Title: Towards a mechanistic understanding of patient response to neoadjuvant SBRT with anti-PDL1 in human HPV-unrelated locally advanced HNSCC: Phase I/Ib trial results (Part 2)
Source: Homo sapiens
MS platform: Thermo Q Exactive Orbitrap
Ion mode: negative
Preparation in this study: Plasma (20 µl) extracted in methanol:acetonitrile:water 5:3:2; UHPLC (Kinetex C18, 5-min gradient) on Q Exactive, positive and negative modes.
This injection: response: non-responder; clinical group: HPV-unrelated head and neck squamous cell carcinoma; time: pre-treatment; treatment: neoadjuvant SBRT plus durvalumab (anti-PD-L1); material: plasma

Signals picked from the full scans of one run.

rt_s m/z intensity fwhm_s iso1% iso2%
20 174.955 1.2e6 23 - -
33 219.011 5.3e5 2 - -
33 231.457 3.0e5 3 - -
33 184.954 2.6e5 5 - -
34 438.966 1.6e6 4 - -
34 306.960 1.2e6 5 - -
34 440.961 6.0e5 4 22 -
34 439.964 1.4e6 3 - -
34 292.945 1.2e6 5 - -
34 307.958 1.0e6 3 - -
34 293.942 9.9e5 4 - -
34 203.947 5.2e5 4 - -
34 248.934 5.0e5 5 - -
34 308.956 4.8e5 5 - -
34 229.958 5.7e5 3 - -
34 243.931 5.2e5 3 - -
34 304.960 3.2e5 4 - -
34 229.454 2.7e5 2 - -
35 204.944 3.3e5 5 - -
35 202.998 2.7e6 3 15 -
35 246.939 1.3e6 5 - -
35 232.988 5.9e5 3 - -
35 294.940 4.7e5 5 - -
35 407.004 8.4e5 4 - -
35 261.942 7.4e5 3 - -
35 217.976 6.3e5 3 - -
35 290.944 4.6e5 5 - -
36 533.925 3.0e5 2 - -
36 87.007 1.8e7 3 4 1
36 217.475 5.8e6 3 - -
36 435.958 3.1e6 3 28 -
36 630.993 2.9e6 3 57 37
36 84.020 2.3e6 2 - -
36 391.032 2.2e6 3 14 -
36 95.005 2.0e6 3 - -
36 238.833 1.2e6 3 - -
36 199.941 1.1e6 3 - -
36 128.010 1.1e6 2 - -
36 194.926 8.6e5 2 - -
36 536.933 8.0e5 3 56 32
36 390.036 6.7e5 3 - -
36 383.047 6.5e5 3 - -
36 191.239 6.3e5 3 - -
36 310.969 6.2e5 2 - -
36 244.938 6.0e5 3 - -
36 628.992 5.5e5 3 26 -
36 627.984 5.0e5 3 - -
36 406.992 3.4e5 3 - -
36 155.950 3.3e5 3 - -
36 73.028 3.1e5 3 - -
36 200.948 2.5e5 3 - -
36 352.997 2.3e5 3 - -
36 191.019 1.3e9 3 7 1
36 111.007 4.7e7 3 5 1
36 173.008 1.7e7 3 7 2
36 96.959 1.5e7 3 - -
36 147.029 5.4e6 3 6 -
36 85.028 4.1e6 2 4 -
36 112.936 2.2e6 2 - -
36 202.948 1.2e6 4 - -
36 191.237 6.7e5 2 - -
36 98.954 6.6e5 3 - -
36 216.478 4.4e5 3 - -
36 341.898 2.9e5 2 - -
36 344.906 2.7e5 2 - -
36 424.901 2.6e5 2 - -
36 518.960 1.0e6 2 - -
36 190.798 5.2e5 2 - -
36 230.030 4.0e5 3 - -
36 114.932 3.3e5 2 - -
37 129.018 1.0e7 3 5 -
37 613.020 5.9e6 2 23 5
37 597.043 3.4e6 1 38 18
37 154.997 1.3e6 3 - -
37 133.013 7.6e5 3 - -
37 207.015 6.8e5 3 - -
37 130.997 6.6e5 3 - -
37 190.801 6.2e5 3 - -
37 101.023 5.5e5 3 - -
37 152.916 2.7e5 1 - -
37 274.972 8.8e6 1 8 -
37 288.987 7.5e6 3 8 2
37 168.998 5.3e6 1 8 12
37 258.994 4.2e6 1 13 15
37 273.010 4.2e6 1 12 12
37 420.993 3.4e6 1 13 -
37 405.016 3.0e6 1 22 -
37 184.976 2.3e6 2 - -
37 154.983 2.2e6 1 9 -
37 170.960 1.7e6 2 - -
37 246.977 1.5e6 2 - -
37 205.035 1.4e6 2 - -
37 230.982 1.0e6 2 - -
37 126.987 1.0e6 1 - -
37 212.989 9.8e5 1 - -
37 142.965 7.8e5 2 - -
37 209.993 7.2e5 2 - -
37 230.999 7.0e5 1 - -
37 228.966 6.9e5 2 - -
37 244.998 5.8e5 1 - -
37 202.987 4.3e5 2 - -
37 442.962 3.9e5 1 - -
37 710.993 3.2e5 1 - -
37 215.005 2.5e5 1 - -
37 634.988 2.4e5 3 - -
37 145.013 2.3e5 3 - -
37 405.028 3.7e6 1 11 -
37 146.045 1.6e6 2 - -
37 274.104 3.1e5 1 - -
38 96.968 8.9e6 2 - -
38 248.978 6.0e6 1 - -
38 213.001 4.2e6 1 - -
38 250.975 1.9e6 1 - -
38 264.943 1.1e6 1 - -
38 134.893 1.1e6 2 - -
38 259.007 6.3e5 1 - -
38 270.960 5.4e6 1 - -
38 160.841 1.6e6 1 - -
38 162.838 1.5e6 1 - -
38 197.807 1.5e6 1 - -
38 154.927 1.3e6 1 - -
38 130.888 1.2e6 1 - -
38 280.989 1.2e6 3 - -
38 195.810 1.1e6 1 - -
38 386.877 8.5e5 1 - -
38 163.839 8.5e5 1 - -
38 191.054 7.5e5 1 - -
38 199.804 7.1e5 1 - -
38 132.945 6.2e5 1 - -
38 135.029 4.2e5 2 - -
38 196.842 3.7e5 1 - -
38 408.859 3.6e5 1 - -
38 468.815 3.5e5 1 - -
38 410.856 3.1e5 1 - -
38 236.866 2.9e5 1 - -
38 198.839 2.9e5 1 - -
38 92.927 5.6e7 2 - -
38 94.924 3.7e7 2 - -
38 268.801 1.4e7 1 - -
38 270.798 8.9e6 1 - -
38 266.804 8.8e6 1 - -
38 96.921 6.3e6 2 - -
38 152.883 5.6e6 1 - -
38 150.885 5.4e6 1 - -
38 210.842 3.7e6 1 - -
38 288.778 3.7e6 2 - -
38 326.760 3.4e6 1 - -
38 208.845 2.9e6 1 - -
38 328.757 2.7e6 1 - -
38 272.795 2.7e6 1 - -
38 175.024 2.0e6 1 - -
38 384.718 1.9e6 1 - -
38 444.674 1.9e6 1 - -
38 154.880 1.9e6 1 - -
38 212.839 1.8e6 1 - -
38 324.762 1.8e6 1 - -
38 442.677 1.8e6 1 - -
38 386.715 1.6e6 1 - -
38 500.636 1.5e6 1 - -
38 446.671 1.2e6 1 - -
38 290.775 1.2e6 2 - -
38 330.754 1.1e6 1 - -
38 388.712 9.2e5 1 - -
38 382.721 7.1e5 1 - -
38 234.868 4.1e5 1 - -
38 350.901 3.9e5 1 - -
38 338.947 2.6e5 2 - -
39 138.874 7.6e6 1 - -
39 136.876 5.9e6 1 - -
39 278.830 2.8e6 1 - -
39 276.833 2.2e6 1 - -
39 280.827 1.4e6 1 - -
39 220.871 1.1e6 1 - -
39 292.845 1.0e6 1 - -
39 286.861 1.0e6 2 - -
39 218.873 9.4e5 1 - -
39 288.859 9.3e5 2 - -
39 290.848 8.1e5 1 - -
39 294.842 4.6e5 1 - -
39 232.889 4.2e5 1 - -
39 346.817 3.9e5 1 - -
39 234.886 3.8e5 1 - -
39 222.867 3.5e5 1 - -
39 360.833 3.0e5 1 - -
39 80.915 4.0e7 1 - -
39 78.917 3.8e7 1 - -
39 102.955 1.3e7 2 1 34
39 146.982 1.0e7 1 - -
39 145.049 8.4e6 1 6 -
39 148.979 3.4e6 1 - -
39 300.877 9.5e5 2 - -
39 302.874 8.3e5 2 - -
39 228.902 8.2e5 1 - -
39 310.906 7.0e5 2 - -
39 242.918 6.9e5 1 - -
39 148.903 6.5e5 1 - -
39 160.914 6.0e5 2 - -
39 244.915 5.0e5 1 - -
39 162.911 4.8e5 2 - -
39 316.890 4.6e5 1 - -
39 230.900 4.6e5 1 - -
39 296.890 4.3e5 1 - -
39 298.887 3.2e5 1 - -
39 382.880 2.9e5 1 - -
39 368.864 2.5e5 1 - -
39 89.023 8.2e7 2 3 1
39 116.971 1.1e7 2 2 35
39 145.061 5.8e6 2 5 -
39 157.011 5.5e6 1 4 -
39 171.026 4.6e6 1 5 -
39 269.088 3.5e6 1 9 -
39 260.980 2.1e6 2 - -
39 258.982 2.1e6 1 - -
39 128.034 2.0e6 2 - -
39 266.963 1.4e6 2 - -
39 348.966 1.3e6 1 - -
39 334.950 1.2e6 2 - -
39 252.947 1.0e6 2 - -
39 124.006 1.0e6 2 - -
39 280.978 9.7e5 2 - -
39 184.959 8.9e5 2 - -
39 324.921 8.8e5 1 - -
39 198.975 7.8e5 2 - -
39 362.981 7.8e5 1 - -
39 203.020 7.5e5 2 - -
39 320.935 6.7e5 2 - -
39 326.918 6.2e5 1 - -
39 162.919 5.8e5 1 - -
39 406.924 5.8e5 1 - -
39 312.903 5.3e5 2 - -
39 321.018 5.2e5 1 - -
39 256.934 5.1e5 2 - -
39 238.931 5.0e5 2 - -
39 239.015 4.9e5 3 - -
39 338.937 4.9e5 1 - -
39 160.921 4.1e5 1 - -
39 392.909 4.1e5 1 - -
39 253.030 4.1e5 1 - -
39 340.934 4.0e5 1 - -
39 133.049 3.8e5 2 - -
39 307.002 3.6e5 1 - -
39 235.019 3.5e5 1 - -
39 200.053 3.5e5 2 - -
39 104.034 3.4e5 2 - -
39 335.034 3.3e5 1 - -
39 282.976 3.3e5 1 - -
39 145.998 3.1e5 1 - -
39 403.021 3.0e5 1 - -
39 254.944 2.9e5 1 - -
39 364.978 2.9e5 1 - -
39 176.009 2.8e5 1 - -
39 186.956 2.8e5 2 - -
39 282.958 2.8e5 1 - -
39 306.919 2.5e5 1 - -
39 267.072 2.4e5 1 - -
39 322.932 2.4e5 1 - -
39 164.956 2.3e5 3 - -
39 488.928 2.3e5 1 - -
39 420.940 2.3e5 1 - -
40 215.032 1.9e7 1 6 32
40 87.007 6.4e6 2 - -
40 88.039 1.4e6 2 - -
40 118.050 1.0e6 2 - -
40 213.049 6.4e5 2 - -
40 156.027 6.2e5 2 - -
40 430.969 5.5e5 2 - -
40 416.953 5.5e5 2 - -
40 213.016 5.1e5 1 - -
40 74.023 4.9e5 2 - -
40 402.938 4.4e5 2 - -
40 350.963 4.0e5 1 - -
40 186.037 3.8e5 2 - -
40 336.947 3.3e5 1 - -
40 484.941 3.2e5 1 - -
40 85.003 2.4e5 4 - -
40 141.016 2.8e7 2 4 1
40 167.020 2.3e7 2 6 -
40 179.055 1.9e7 2 7 1
40 112.984 1.5e7 8 - -
40 225.061 6.2e6 2 8 8
40 103.039 4.6e6 1 - -
40 291.007 3.8e6 2 6 -
40 101.023 3.2e6 2 4 -
40 119.034 3.1e6 2 4 -
40 209.004 3.1e6 2 - -
40 161.044 3.0e6 2 5 -
40 113.023 2.9e6 2 5 -
40 276.992 2.8e6 2 7 -
40 223.019 2.6e6 2 6 -
40 71.012 2.6e6 2 - -
40 358.995 2.6e6 1 - -
40 373.010 2.5e6 1 11 -
40 305.023 2.5e6 2 8 -
40 143.034 2.2e6 2 - -
40 194.988 1.9e6 2 4 -
40 239.077 1.7e6 1 - -
40 344.979 1.7e6 2 - -
40 455.014 1.3e6 1 - -
40 387.026 1.3e6 2 - -
40 426.982 9.9e5 2 - -
40 131.034 8.4e5 2 - -
40 181.071 8.1e5 2 - -
40 523.001 8.0e5 1 - -
40 508.985 7.7e5 1 - -
40 330.963 7.2e5 2 - -
40 177.040 7.1e5 1 - -
40 537.017 6.9e5 1 - -
40 359.119 6.9e5 1 - -
40 295.005 6.2e5 2 - -
40 469.029 6.1e5 1 - -
40 412.967 6.0e5 2 - -
40 149.044 5.5e5 2 - -
40 590.988 5.0e5 1 - -
40 605.004 4.6e5 1 - -
40 170.042 4.4e5 2 - -
40 321.080 4.3e5 1 - -
40 307.065 4.2e5 1 - -
40 235.008 4.1e5 1 - -
40 85.028 3.6e5 2 - -
40 185.042 3.5e5 2 - -
40 576.973 3.4e5 1 - -
40 249.024 3.2e5 1 - -
40 168.017 2.9e5 1 - -
40 293.049 2.4e5 2 - -
40 154.061 9.8e5 2 - -
40 196.058 5.2e5 1 - -
41 114.055 2.2e6 1 - -
41 182.042 7.3e5 2 - -
41 126.904 7.8e8 2 - -
41 440.860 7.9e7 1 11 1
41 568.772 7.3e7 1 11 1
41 203.092 5.1e7 2 9 1
41 680.750 2.6e7 1 13 2
41 398.849 2.1e7 1 9 -
41 526.762 2.0e7 1 8 -
41 694.765 1.7e7 1 15 2
41 312.948 1.1e7 1 9 -
41 458.871 9.3e6 1 11 -
41 129.054 8.0e6 1 6 -
41 276.799 6.4e6 1 - -
41 116.070 6.3e6 1 6 -
41 586.783 5.7e6 1 10 -
41 130.086 5.2e6 1 6 -
41 137.023 4.4e6 1 8 -
41 792.826 3.5e6 1 - -
41 612.762 3.4e6 1 15 -
41 115.039 2.7e6 2 8 -
41 117.054 2.5e6 1 7 -
41 83.049 2.3e6 2 4 -
41 271.080 2.3e6 1 9 -
41 224.061 2.3e6 1 26 -
41 180.066 2.1e6 1 - -
41 702.732 2.1e6 2 14 -
41 198.074 1.8e6 1 10 -
41 194.891 1.6e6 1 - -
41 209.066 1.5e6 1 - -
41 184.058 1.5e6 2 - -
41 670.721 1.5e6 1 8 28
41 178.050 1.5e6 1 - -
41 212.002 1.5e6 1 - -
41 285.095 1.5e6 1 14 -
41 173.986 1.4e6 1 - -
41 188.985 1.4e6 1 - -
41 716.748 1.3e6 2 - -
41 197.031 1.3e6 1 - -
41 223.082 1.2e6 1 - -
41 255.087 1.2e6 1 14 -
41 748.737 1.1e6 2 17 -
41 112.050 1.1e6 1 - -
41 164.037 9.2e5 1 16 -
41 172.990 8.9e5 1 - -
41 762.753 8.8e5 2 18 -
41 208.907 8.7e5 1 - -
41 751.823 8.5e5 1 - -
41 634.744 7.7e5 1 - -
41 486.866 7.3e5 1 - -
41 462.842 6.6e5 1 - -
41 798.751 6.6e5 2 - -
41 131.070 6.5e5 1 - -
41 481.886 6.5e5 1 - -
41 590.754 5.3e5 1 - -
41 212.090 5.2e5 1 - -
41 163.060 5.2e5 1 - -
41 237.033 5.1e5 1 - -
41 197.042 4.6e5 1 - -
41 284.063 4.4e5 1 - -
41 776.830 4.3e5 1 - -
41 199.037 4.2e5 1 - -
41 383.156 3.8e5 1 - -
41 181.991 3.7e5 1 - -
41 765.840 3.7e5 1 - -
41 400.865 3.5e5 1 - -
41 100.021 3.4e5 1 - -
41 165.031 3.4e5 1 - -
41 151.039 3.4e5 1 - -
41 243.062 3.3e5 1 - -
41 144.011 3.2e5 1 - -
41 650.775 3.1e5 1 - -
41 181.049 3.1e5 1 - -
41 241.084 3.0e5 1 - -
